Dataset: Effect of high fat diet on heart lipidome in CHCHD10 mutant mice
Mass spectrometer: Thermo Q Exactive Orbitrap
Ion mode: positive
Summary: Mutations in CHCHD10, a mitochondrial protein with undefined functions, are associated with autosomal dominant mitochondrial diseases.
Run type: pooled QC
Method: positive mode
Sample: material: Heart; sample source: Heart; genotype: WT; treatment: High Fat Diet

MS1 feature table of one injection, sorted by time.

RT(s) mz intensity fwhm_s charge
880 933.5457 4.3e5 13 -
881 429.3718 8.0e6 13 1
881 838.5345 7.2e5 14 1
883 689.5573 4.6e5 11 1
885 857.5155 4.4e6 12 1
885 814.5332 2.4e6 11 1
885 784.5126 1.6e6 12 1
885 879.4940 7.4e5 10 1
887 575.5023 8.7e6 12 1
887 704.5214 6.1e6 12 1
887 835.5297 4.5e6 12 1
887 873.4835 7.8e5 9 1
887 727.5748 6.4e5 17 -
888 651.5332 5.7e5 26 1
888 613.2710 5.2e5 7 -
888 886.5070 4.2e5 4 -
890 788.5579 3.6e6 13 1
890 913.5251 2.6e6 13 1
891 686.1807 8.9e5 13 1
891 677.5549 3.8e5 9 -
892 896.5335 1.4e6 14 1
892 864.6173 1.2e6 13 1
892 422.7613 5.5e5 13 -
893 829.0531 2.6e6 9 1
893 817.5597 2.1e6 10 2
893 837.5406 1.1e6 17 -
893 890.5209 8.9e5 11 -
894 810.5261 4.1e6 11 1
894 883.5304 3.3e6 13 1
894 714.5069 4.6e5 17 -
896 825.5381 8.5e5 9 2
896 961.6717 7.2e5 15 -
897 861.5452 5.0e6 14 1
897 806.4444 2.1e6 16 -
897 734.5708 6.0e5 13 -
898 899.4992 6.1e5 10 -
901 854.5646 7.9e6 15 1
901 391.2835 1.2e6 58 -
901 840.5465 7.4e5 7 -
901 549.4869 5.5e5 7 -
901 768.5530 5.2e5 7 -
904 764.5572 6.9e6 14 1
904 647.5018 2.4e6 14 1
904 870.5377 2.1e6 15 1
904 599.5021 1.9e6 14 1
904 626.2143 1.4e6 15 -
904 846.5997 8.6e5 9 -
904 802.5924 6.2e5 10 -
904 771.5165 6.2e5 11 -
904 786.5956 5.5e5 9 -
905 754.5355 9.2e5 12 -
905 889.6417 7.0e5 14 1
905 818.5078 5.8e5 12 -
905 876.6246 5.4e5 10 -
905 712.4885 4.4e5 12 -
906 826.4764 6.3e6 13 1
906 792.5161 3.6e6 16 1
906 464.4456 1.6e6 12 1
906 482.4561 7.7e5 11 1
908 721.5842 6.6e6 12 1
908 802.5357 2.4e6 18 1
908 692.5205 8.8e5 12 1
908 627.2148 8.3e5 11 1
908 648.4799 6.6e5 8 -
908 760.5123 5.4e5 12 -
908 734.5456 4.3e5 10 -
908 504.4379 4.0e5 11 -
909 388.3413 1.3e6 96 1
909 366.3723 1.1e6 11 1
909 834.5270 9.9e5 12 -
909 814.4966 6.8e5 11 1
909 796.5824 4.3e5 9 -
911 711.5399 4.0e6 11 1
911 832.4840 2.0e6 16 1
911 826.5943 1.4e6 21 1
911 811.6046 1.0e6 19 -
911 727.5129 8.8e5 8 1
911 743.5660 6.0e5 12 -
911 795.5127 5.7e5 19 -
911 848.4570 4.7e5 12 -
911 621.4707 3.8e5 11 -
912 819.5132 5.5e5 12 -
913 638.4981 2.5e6 18 1
913 850.5921 2.4e6 14 1
913 643.4538 6.0e5 9 1
915 791.5747 1.9e6 26 1
915 760.4835 1.2e6 11 1
915 824.5758 7.9e5 15 -
915 447.3460 6.6e5 11 -
915 1087.6840 5.3e5 10 -
917 738.5056 7.3e6 14 1
917 810.6007 1.9e6 16 -
919 889.5256 2.0e6 14 1
919 822.5971 1.1e6 16 -
919 868.5289 8.7e5 18 -
919 869.5304 7.7e5 14 -
919 907.5263 5.9e5 12 1
919 902.5249 5.4e5 11 -
919 991.6354 3.8e5 8 -
920 852.5570 4.8e6 14 1
